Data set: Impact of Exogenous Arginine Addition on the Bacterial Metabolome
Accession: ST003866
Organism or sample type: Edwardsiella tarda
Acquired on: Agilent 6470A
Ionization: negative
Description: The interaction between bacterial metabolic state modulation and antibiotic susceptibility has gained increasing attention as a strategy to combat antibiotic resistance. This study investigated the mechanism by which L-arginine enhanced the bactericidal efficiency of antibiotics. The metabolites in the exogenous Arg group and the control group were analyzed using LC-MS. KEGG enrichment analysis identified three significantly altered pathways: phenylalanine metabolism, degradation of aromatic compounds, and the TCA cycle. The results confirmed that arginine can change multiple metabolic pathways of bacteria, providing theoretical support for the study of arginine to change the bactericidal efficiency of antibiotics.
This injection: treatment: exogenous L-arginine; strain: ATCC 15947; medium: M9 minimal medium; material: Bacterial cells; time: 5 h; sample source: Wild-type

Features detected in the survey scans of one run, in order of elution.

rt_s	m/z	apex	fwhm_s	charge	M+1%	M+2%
325	362.952	6.3e5	5	-	-	-
325	1023.030	5.0e5	3	2	109	-
325	530.247	2.3e6	4	1	24	-
325	641.364	2.0e6	4	1	29	-
325	518.262	1.0e6	4	1	30	-
325	593.294	9.2e5	4	-	-	-
325	314.209	7.0e5	4	-	-	-
325	549.304	5.0e5	4	-	-	-
325	742.366	4.6e5	3	-	-	-
325	477.162	4.4e5	2	-	-	-
326	162.982	3.3e6	17	-	-	-
326	179.034	2.4e6	4	-	-	-
326	172.097	1.5e6	4	-	-	-
326	502.288	1.3e6	4	-	-	-
326	136.039	9.0e5	9	-	-	-
326	216.993	8.9e5	31	-	-	-
326	363.120	8.4e5	5	-	-	-
326	484.278	7.7e5	5	-	-	-
326	120.989	6.7e5	40	-	-	-
326	204.992	6.3e5	21	-	-	-
326	255.088	6.2e5	6	-	-	-
326	118.029	5.7e5	7	-	-	-
326	768.366	5.0e5	4	-	-	-
327	373.115	2.6e6	4	1	20	-
327	592.263	2.5e6	4	1	33	-
327	385.246	2.1e6	5	1	20	-
327	358.198	1.9e6	6	-	-	-
327	257.068	1.9e6	4	-	-	-
327	118.991	1.8e6	17	-	-	-
327	419.121	1.3e6	4	-	-	-
327	492.283	1.0e6	4	-	-	-
327	380.182	1.0e6	5	-	-	-
327	235.004	9.6e5	25	-	-	-
327	386.158	5.3e5	4	-	-	-
327	219.027	4.6e5	4	-	-	-
327	326.208	1.8e6	5	1	18	-
327	151.039	1.8e6	4	-	-	-
327	521.106	1.5e6	5	1	20	-
327	516.267	8.3e5	8	-	-	-
327	196.984	7.0e5	18	-	-	-
327	453.178	6.1e5	3	-	-	-
327	583.310	5.2e5	4	-	-	-
327	573.326	4.8e5	3	-	-	-
327	283.084	4.6e5	9	-	-	-
328	458.262	1.7e6	5	1	21	-
328	428.251	1.6e6	8	1	23	-
328	233.103	1.1e6	4	-	-	-
328	356.148	8.5e5	4	-	-	-
328	515.283	8.2e5	4	-	-	-
328	316.187	7.9e5	6	-	-	-
328	806.913	6.2e5	4	2	101	-
328	702.385	6.2e5	3	-	-	-
328	756.391	6.1e5	4	-	-	-
328	489.272	5.7e5	4	-	-	-
328	485.272	5.3e5	7	-	-	-
328	681.326	4.7e5	4	-	-	-
328	149.023	3.8e6	4	-	-	-
328	856.450	2.5e6	5	2	68	-
328	215.082	2.0e6	4	-	-	-
328	213.963	1.6e6	6	-	-	-
328	773.385	1.2e6	5	2	51	-
328	217.012	1.0e6	5	-	-	-
328	500.273	9.3e5	6	-	-	-
328	529.299	9.3e5	5	-	-	-
328	286.177	7.6e5	6	-	-	-
328	199.002	7.1e5	34	-	-	-
328	283.070	5.6e5	4	-	-	-
328	414.236	5.4e5	10	-	-	-
328	108.044	5.3e5	4	-	-	-
328	660.375	5.2e5	4	-	-	-
328	312.156	5.2e5	4	-	-	-
328	471.257	4.9e5	3	-	-	-
328	544.299	4.6e5	2	-	-	-
328	867.439	4.6e5	4	2	81	-
329	584.785	3.0e6	4	2	56	-
329	300.193	2.1e6	4	-	-	-
329	505.230	1.9e6	4	1	28	-
329	1170.580	1.4e6	5	1	55	-
329	243.171	1.1e6	5	-	-	-
329	343.198	9.9e5	6	-	-	-
329	459.246	8.3e5	5	-	-	-
329	240.974	7.7e5	14	-	-	-
329	442.196	6.8e5	5	-	-	-
329	684.359	6.4e5	4	-	-	-
329	169.991	6.3e5	3	-	-	-
329	126.001	6.1e5	4	-	-	-
329	961.478	5.0e5	4	-	-	-
329	445.230	4.6e5	10	-	-	-
329	270.063	4.3e5	2	-	-	-
330	254.989	1.9e6	38	-	-	-
330	186.982	1.8e6	18	-	-	-
330	236.999	1.7e6	31	-	-	-
330	295.912	1.6e6	4	-	-	-
330	442.267	1.3e6	10	-	-	-
330	249.019	8.2e5	34	-	-	-
330	229.013	6.3e5	13	-	-	-
330	449.204	5.7e5	4	-	-	-
330	212.997	2.7e6	42	-	-	-
330	344.182	9.9e5	5	-	-	-
330	369.178	7.8e5	5	-	-	-
